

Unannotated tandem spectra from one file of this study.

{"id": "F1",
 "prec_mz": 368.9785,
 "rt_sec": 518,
 "peak_list": {"132.8679": 99,"134.8650": 61,"136.8630": 25,"218.9860": 83,"268.9843": 80,"272.9803": 7,"274.9769": 7,"278.9734": 11,"316.9861": 21,"318.9813": 89,"320.9766": 7,"322.9771": 17,"324.9744": 13,"358.9946": 21,"362.9867": 17,"364.9865": 8,"366.9831": 23,"368.9785": 100}}

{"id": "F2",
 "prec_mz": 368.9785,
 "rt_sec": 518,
 "peak_list": {"108.9906": 4,"118.9925": 3,"168.9891": 3,"192.9892": 6,"202.9937": 3,"282.9809": 5,"304.9823": 3,"348.9724": 7,"368.9789": 100}}

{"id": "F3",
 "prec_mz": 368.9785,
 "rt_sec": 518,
 "peak_list": {"108.9906": 4,"118.9925": 5,"168.9893": 5,"192.9893": 6,"202.9939": 3,"282.9808": 5,"304.9829": 3,"348.9729": 7,"368.9787": 100}}

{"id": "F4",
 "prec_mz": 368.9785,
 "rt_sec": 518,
 "peak_list": {"108.9904": 4,"168.9889": 4,"192.9889": 6,"202.9933": 3,"282.9808": 6,"304.9823": 3,"348.9725": 7,"368.9786": 100}}

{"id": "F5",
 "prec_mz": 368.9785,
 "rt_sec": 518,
 "peak_list": {"113.0609": 9,"131.0715": 28,"255.2332": 34,"348.9736": 7,"368.9789": 100}}

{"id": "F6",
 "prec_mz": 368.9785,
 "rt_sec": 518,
 "peak_list": {"192.9894": 6,"282.9811": 5,"348.9729": 7,"368.9787": 100}}

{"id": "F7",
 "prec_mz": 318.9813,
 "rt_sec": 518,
 "peak_list": {"108.9905": 3,"118.9925": 12,"230.9858": 2,"232.9841": 4,"254.9862": 2,"298.9747": 8,"318.9814": 100}}

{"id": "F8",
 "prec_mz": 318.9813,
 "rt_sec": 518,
 "peak_list": {"108.9905": 3,"118.9923": 10,"230.9859": 2,"232.9838": 5,"254.9858": 3,"298.9742": 8,"318.9814": 100}}

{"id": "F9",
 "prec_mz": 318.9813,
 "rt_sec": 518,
 "peak_list": {"118.9925": 14,"134.8946": 4,"232.9840": 4,"298.9742": 8,"318.9810": 100}}

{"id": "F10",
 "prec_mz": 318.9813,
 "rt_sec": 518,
 "peak_list": {"118.9925": 12,"232.9845": 5,"298.9741": 8,"318.9814": 100}}

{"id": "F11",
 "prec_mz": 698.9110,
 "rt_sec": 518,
 "peak_list": {"134.9876": 3,"184.9842": 23,"200.9547": 100,"250.9762": 3,"366.9397": 95,"532.9257": 91,"678.9655": 3}}

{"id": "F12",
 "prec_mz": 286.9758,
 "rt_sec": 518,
 "peak_list": {"108.9907": 8,"220.9844": 3,"242.9865": 2,"266.9864": 8,"286.9756": 100}}
